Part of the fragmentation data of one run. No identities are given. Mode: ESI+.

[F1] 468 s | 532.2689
105.001;17, 108.037;21, 115.019;42
123.120;17, 124.993;11, 133.035;19
142.954;15, 143.016;100, 143.840;4
144.015;15, 161.019;14, 172.109;13
184.886;14, 185.084;21, 228.938;11
263.255;5, 279.293;19, 280.832;14
283.774;7, 305.220;8, 403.258;17
461.392;5, 486.117;12, 529.284;14
529.398;30, 530.255;15, 530.351;10
530.400;10

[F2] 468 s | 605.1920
144.091;10, 164.976;11, 171.014;7
174.877;6, 184.889;7, 195.999;8
196.994;10, 197.981;9, 198.006;12
214.983;6, 250.078;7, 266.972;7
281.259;8, 282.288;7, 329.080;7
352.208;10, 370.212;6, 371.147;7
371.192;8, 378.255;7, 383.912;7
389.218;9, 439.141;6, 463.296;6
475.985;6, 500.358;11, 514.557;8
530.677;7, 537.390;100, 537.470;7
538.397;34, 539.396;25, 540.386;6
602.382;7, 603.414;19, 603.459;13

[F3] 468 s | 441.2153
138.166;53, 148.106;58, 183.220;78
196.807;9, 211.941;49, 233.185;58
262.826;56, 299.083;80, 310.223;55
359.239;71, 373.159;51, 382.283;64
421.235;100, 438.020;58, 438.287;71
438.495;67, 439.312;65, 439.517;53

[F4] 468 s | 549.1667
112.049;63, 117.957;60, 132.902;52
133.058;57, 135.010;87, 137.052;78
137.097;65, 139.071;92, 151.078;77
161.062;93, 162.064;60, 184.978;60
209.045;72, 210.055;58, 212.069;70
225.073;62, 276.205;78, 298.343;100
299.345;73, 305.161;73, 379.215;53
425.153;57, 434.251;53, 437.211;55
439.216;63, 449.052;53, 491.333;62
493.274;68, 499.259;67, 508.381;57
516.867;88, 531.383;77, 546.387;55
547.320;80, 547.381;63, 547.595;50

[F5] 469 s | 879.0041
116.052;19, 172.116;52, 173.119;11
226.950;6, 268.027;9, 286.033;7
365.140;4, 471.104;100, 472.113;21
473.102;55, 474.109;12, 475.092;4
527.322;4, 537.391;6

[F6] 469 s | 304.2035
192.948;20, 212.236;100, 213.244;29
214.893;29, 219.076;37, 271.128;30

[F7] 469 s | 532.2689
143.015;100, 145.015;49, 151.130;24
158.964;49, 161.032;41, 165.086;41
167.071;27, 179.008;49, 184.881;33
194.058;63, 195.005;49, 216.099;47
293.141;41, 342.262;41, 351.179;32
352.874;52, 369.206;29, 381.285;33
426.810;66, 433.737;52, 463.319;62
483.362;32, 487.316;43, 492.055;46
513.240;29, 514.445;34, 528.411;27
529.276;49, 529.385;34, 529.401;82
529.798;58, 529.935;34, 530.297;41
530.370;97, 530.387;48, 530.407;39

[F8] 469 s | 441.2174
109.063;52, 181.048;100, 200.860;58
243.010;30, 266.128;33, 280.879;52
333.192;41, 363.177;30, 374.164;46
424.243;54, 438.250;49, 438.529;16

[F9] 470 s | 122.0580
103.955;32, 106.065;100, 107.074;66

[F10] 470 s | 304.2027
176.143;21, 208.056;7, 212.238;100
212.266;26, 213.238;27, 264.138;33

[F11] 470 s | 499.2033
129.986;92, 148.970;72, 152.022;68
158.969;92, 179.157;9, 184.894;81
185.887;57, 204.082;94, 241.096;21
284.819;72, 287.131;45, 356.837;9
357.209;72, 369.202;51, 371.216;100
407.289;34, 461.281;75, 497.265;32

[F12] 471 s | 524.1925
184.892;76, 185.895;74, 197.159;55
202.904;79, 235.297;53, 252.878;53
264.122;47, 269.799;52, 283.108;40
319.273;69, 353.240;73, 383.277;52
404.823;45, 478.286;44, 518.420;76
521.310;61, 522.564;84, 522.603;100

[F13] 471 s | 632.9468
142.082;72, 142.937;49, 158.967;57
162.942;45, 211.122;62, 223.955;62
226.954;72, 227.036;57, 262.152;55
293.175;59, 318.204;50, 327.087;46
362.915;47, 367.304;61, 369.160;39
390.138;42, 395.194;45, 403.326;59
459.236;46, 477.429;50, 493.363;45
537.406;47, 549.348;54, 562.482;64
565.389;41, 576.388;62, 578.091;50
585.426;53, 598.899;50, 599.396;45
599.484;43, 599.883;41, 611.394;73
629.408;43, 629.887;58, 631.437;100

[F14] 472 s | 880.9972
107.964;6, 116.054;24, 128.146;5
158.960;6, 172.114;73, 173.121;9
174.106;10, 180.122;5, 226.943;11
252.879;6, 278.001;7, 285.037;6
286.038;9, 288.033;15, 297.876;6
311.276;6, 320.875;5, 342.862;6
363.450;5, 365.277;6, 378.062;6
409.339;6, 420.394;6, 470.310;7
470.992;6, 471.104;100, 472.108;35
473.005;7, 473.099;74, 474.103;35
474.675;6, 475.102;7, 476.112;7
496.724;6, 537.392;16, 621.399;6

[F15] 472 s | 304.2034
130.986;14, 158.990;13, 161.836;22
184.897;36, 191.103;33, 212.239;100
213.238;32, 218.134;15, 226.101;29
287.168;31

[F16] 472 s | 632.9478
177.162;27, 188.823;22, 218.193;39
218.917;35, 226.947;25, 227.210;22
248.129;68, 277.212;38, 286.989;28
288.012;37, 293.172;24, 296.943;25
300.089;23, 301.218;31, 310.897;30
358.123;21, 379.208;26, 445.160;30
447.178;26, 452.107;31, 490.370;25
520.316;24, 537.390;46, 551.435;30
569.305;27, 579.177;26, 583.866;26
586.403;33, 595.868;35, 600.863;31
623.982;29, 629.957;35, 630.562;22
631.122;24, 631.392;30, 631.443;100

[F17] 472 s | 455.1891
143.979;74, 169.977;65, 184.888;68
186.892;53, 195.973;52, 204.133;68
245.121;55, 261.026;100, 276.781;35
363.082;8, 371.155;41, 409.336;61
451.697;18, 453.373;24

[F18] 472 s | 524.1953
149.038;67, 153.091;71, 177.117;58
182.895;100, 184.878;60, 199.145;80
218.911;65, 253.863;51, 270.324;76
297.330;60, 373.163;78, 385.173;75
386.208;71, 395.209;53, 398.294;58
441.230;44, 452.183;40, 474.792;75
481.001;62, 489.185;53, 489.317;45
510.295;56, 520.916;62, 521.434;56
521.474;69, 522.311;62, 522.586;76

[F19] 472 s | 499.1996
111.042;43, 134.096;53, 148.968;49
158.965;100, 178.095;43, 184.881;11
194.969;20, 226.949;27, 254.282;57
255.225;42, 273.068;33, 288.282;27
320.865;29, 329.171;41, 341.302;11
351.301;17, 399.303;27, 419.306;33
459.134;27, 492.682;28, 496.320;63
496.382;28, 497.336;25

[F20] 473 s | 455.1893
157.014;42, 169.985;70, 184.881;40
255.063;42, 270.309;37, 291.114;70
297.248;65, 318.846;100, 337.265;68
352.089;47, 371.161;77, 413.263;52

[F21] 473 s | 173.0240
114.895;18, 115.052;55, 128.064;44
143.072;41, 145.077;12, 153.069;36
156.060;40, 157.091;33, 158.089;57
159.093;100, 160.104;44, 171.085;44
171.103;42

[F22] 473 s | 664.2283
111.885;52, 123.943;43, 158.973;45
177.109;100, 184.886;79, 207.113;59
223.136;43, 225.040;47, 231.099;53
233.170;53, 247.930;59, 264.186;46
267.125;47, 311.288;70, 320.865;48
327.815;50, 328.103;50, 363.215;45
371.151;46, 384.138;46, 391.196;41
527.326;47, 528.822;41, 541.395;40
628.045;45, 631.867;62, 642.356;44
659.769;52, 661.355;59, 661.450;55
661.501;73, 661.903;44, 662.360;45
662.442;78, 662.479;46, 662.533;50

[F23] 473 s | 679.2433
121.009;42, 123.940;46, 158.968;48
159.018;45, 167.073;63, 181.048;42
184.896;100, 186.973;42, 205.087;37
207.044;39, 222.183;37, 237.071;40
255.092;35, 263.255;35, 267.106;41
284.264;45, 309.208;45, 312.302;38
325.261;35, 344.726;39, 363.074;46
373.140;38, 432.879;52, 469.094;37
505.274;38, 537.389;72, 538.398;39
543.337;42, 605.492;36, 642.414;53
642.444;58, 642.904;72, 676.473;48
677.424;57, 677.467;43, 677.530;39

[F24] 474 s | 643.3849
104.984;40, 112.070;49, 117.091;39
121.011;100, 123.011;59, 137.008;60
155.008;59, 158.960;39, 171.017;81
172.109;47, 173.009;43, 184.892;53
201.048;43, 201.145;50, 207.064;48
217.218;46, 226.940;40, 232.979;43
234.151;41, 235.144;47, 265.972;56
283.262;51, 285.117;39, 292.157;44
312.288;44, 375.284;40, 391.305;39
495.784;48, 537.393;73, 539.392;46
585.394;47, 618.040;50, 625.424;60
640.586;43, 641.394;46, 641.826;41

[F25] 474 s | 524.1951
147.117;34, 159.118;59, 162.906;70
184.890;76, 202.046;8, 248.871;70
252.874;100, 254.872;49, 255.152;59
268.301;31, 283.273;78, 298.354;76
328.218;63, 328.918;59, 337.170;80
340.881;8, 372.168;64, 415.183;44
458.212;46, 477.272;63, 481.363;53
517.673;71, 522.320;70, 522.375;46
522.507;47, 522.598;76

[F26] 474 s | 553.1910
145.982;25, 148.965;26, 153.981;23
168.944;18, 184.884;24, 224.921;26
265.949;24, 271.899;34, 298.341;30
298.364;40, 299.365;23, 309.278;32
378.127;21, 475.387;30, 509.828;28
518.298;33, 547.381;23, 550.304;31
550.629;100, 551.080;32, 551.325;33
551.378;57, 551.404;60, 551.641;58

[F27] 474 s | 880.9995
116.051;31, 121.079;8, 158.963;9
164.999;7, 172.115;60, 173.117;7
224.133;8, 226.949;7, 268.017;12
269.254;9, 275.257;10, 288.035;8
301.898;6, 319.223;9, 320.865;7
341.780;9, 354.873;7, 354.910;9
358.836;7, 365.137;11, 371.160;23
374.691;7, 471.103;100, 472.104;29
473.103;57, 474.102;8, 475.097;16
532.522;9, 537.398;9, 546.808;8
549.357;6, 601.566;7, 632.277;7
675.283;7, 727.460;7, 879.440;6

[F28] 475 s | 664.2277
137.007;30, 165.060;33, 177.111;36
182.992;26, 184.895;26, 204.831;29
269.244;39, 280.259;28, 283.262;48
294.202;25, 309.278;40, 311.302;100
312.296;33, 315.023;29, 335.852;24
353.813;30, 416.791;26, 469.309;29
495.274;69, 537.383;31, 544.391;26
550.314;29, 551.323;49, 585.368;29
603.396;29, 611.841;26, 628.370;27
629.158;24, 635.740;26, 657.874;32
660.448;25, 661.355;24, 661.471;32
661.923;25, 662.403;49, 662.464;24

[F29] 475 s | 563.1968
133.083;58, 135.112;50, 151.068;56
153.061;69, 158.963;65, 179.069;100
181.121;63, 198.071;51, 214.126;74
225.073;46, 249.984;49, 257.108;49
318.928;67, 334.217;45, 338.344;46
357.141;51, 373.217;59, 380.181;47
389.246;51, 391.206;44, 393.226;46
427.772;46, 447.889;63, 449.318;47
451.242;50, 471.087;41, 500.332;40
502.364;47, 503.341;47, 539.332;82
560.396;88, 560.430;60, 560.539;42
560.907;38, 561.355;38, 561.401;73

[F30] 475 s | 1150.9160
129.991;62, 134.998;64, 158.975;80
226.946;66, 227.963;75, 250.847;69
322.335;54, 336.936;61, 337.017;62
344.009;66, 355.068;57, 356.070;80
357.078;75, 362.203;79, 372.149;61
429.083;62, 429.156;59, 430.914;100
446.942;66, 448.087;57, 462.723;87
539.399;54, 570.393;74, 589.782;85
597.891;61, 615.756;71, 662.743;69
666.596;85, 672.214;54, 686.714;88
724.121;57, 729.545;59, 737.950;64
1026.727;61, 1123.107;66, 1134.682;66

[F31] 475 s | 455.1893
139.132;45, 140.153;57, 227.288;72
287.033;64, 314.155;55, 354.303;48
384.271;7, 410.311;48, 438.229;34
438.346;84, 453.534;100

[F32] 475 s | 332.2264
129.984;42, 142.849;4, 225.079;27
230.054;30, 235.135;36, 240.267;100
286.116;29, 290.181;38, 317.100;26
330.165;26

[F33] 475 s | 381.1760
142.941;66, 153.010;47, 184.884;100
194.058;5, 213.000;26, 226.964;42
249.122;33, 254.123;30, 288.157;19
354.127;39

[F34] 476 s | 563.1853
133.070;44, 151.079;59, 158.960;40
161.068;44, 173.077;54, 174.978;49
179.070;94, 181.112;48, 184.890;98
197.088;100, 209.054;40, 219.082;47
221.146;44, 239.082;63, 282.274;59
309.208;40, 315.144;39, 321.111;44
346.802;61, 358.150;51, 392.210;42
392.267;37, 404.755;37, 448.180;44
451.253;46, 503.320;37, 504.331;61
512.961;38, 531.820;50, 532.513;48
532.862;39, 560.402;67, 561.380;81
561.482;38

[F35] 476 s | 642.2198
116.051;22, 119.002;24, 121.011;63
122.012;26, 124.989;23, 137.009;100
139.000;23, 151.025;55, 153.003;74
171.016;27, 176.112;22, 184.879;27
255.227;23, 256.218;22, 274.152;24
283.262;42, 303.211;22, 303.904;24
311.291;39, 349.707;26, 371.156;24
373.304;25, 374.298;24, 391.307;47
408.306;22, 451.249;26, 473.107;29
476.186;25, 477.317;39, 484.863;29
543.092;23, 606.399;31, 608.877;24
612.413;42, 640.003;33, 640.577;31

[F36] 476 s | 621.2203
115.927;33, 178.938;36, 199.092;40
218.999;35, 234.147;30, 240.954;55
241.953;39, 309.278;38, 311.299;70
346.198;46, 368.323;30, 372.126;39
399.136;41, 403.234;36, 409.143;39
459.228;34, 488.358;31, 522.725;45
537.395;54, 538.432;34, 554.857;51
576.393;35, 577.344;30, 579.292;32
584.396;30, 587.817;36, 615.855;43
618.384;76, 618.444;50, 619.268;44
619.419;100, 619.645;34

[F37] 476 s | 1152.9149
135.005;25, 143.049;24, 227.123;30
243.944;30, 267.002;22, 285.010;21
287.013;25, 315.147;24, 337.949;27
339.151;20, 352.807;27, 355.067;27
381.300;20, 397.224;21, 405.159;26
423.162;27, 430.097;27, 430.917;24
434.836;21, 459.134;22, 473.735;21
476.898;29, 479.100;27, 537.385;20
617.768;27, 647.446;20, 677.794;21
717.426;23, 737.156;22, 815.777;22
830.951;22, 882.495;23, 1059.957;21
1066.817;28, 1095.908;20, 1151.273;100

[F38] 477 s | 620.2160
123.932;40, 164.953;48, 170.942;45
173.079;37, 181.951;41, 240.955;100
243.972;37, 252.872;45, 275.115;40
276.103;38, 305.224;43, 311.273;43
330.103;45, 344.807;43, 371.224;55
377.234;43, 409.143;37, 461.329;36
508.315;50, 515.289;35, 535.355;37
578.344;50, 579.333;45, 584.362;49
598.592;48, 614.972;36, 617.426;38
617.460;62, 617.610;40

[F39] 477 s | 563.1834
121.842;20, 122.851;19, 129.988;22
133.065;23, 151.074;40, 161.061;21
177.159;18, 179.067;74, 181.121;22
197.083;47, 222.887;18, 226.947;20
227.063;22, 236.131;18, 237.132;25
240.105;22, 249.170;21, 252.859;23
256.958;21, 276.119;22, 280.092;25
312.295;20, 329.251;19, 352.388;20
369.203;18, 388.221;20, 448.261;38
449.289;28, 451.236;22, 503.279;21
503.356;49, 505.351;24, 517.447;22
530.288;20, 560.394;25, 561.395;100

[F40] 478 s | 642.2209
121.008;70, 122.014;48, 137.005;63
153.002;94, 165.170;45, 171.012;53
180.777;41, 184.888;44, 188.140;37
205.130;37, 218.151;49, 242.121;56
255.231;37, 271.148;37, 271.309;43
283.264;95, 298.144;44, 312.288;37
320.145;41, 341.905;37, 388.241;40
415.277;43, 420.166;42, 472.262;45
477.326;100, 528.374;37, 532.291;50
536.318;40, 553.292;40, 555.345;43
577.383;47, 598.393;44, 599.382;39
634.406;37, 640.427;50, 640.601;46

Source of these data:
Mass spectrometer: maXis
Sample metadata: run type: standard; method: Bruker maXis qTOF, positive ESI, C18 reversed phase LC-MS/MS; material: natural product library compound MLS001158477
Dataset: NIH Natural Products Library
MassIVE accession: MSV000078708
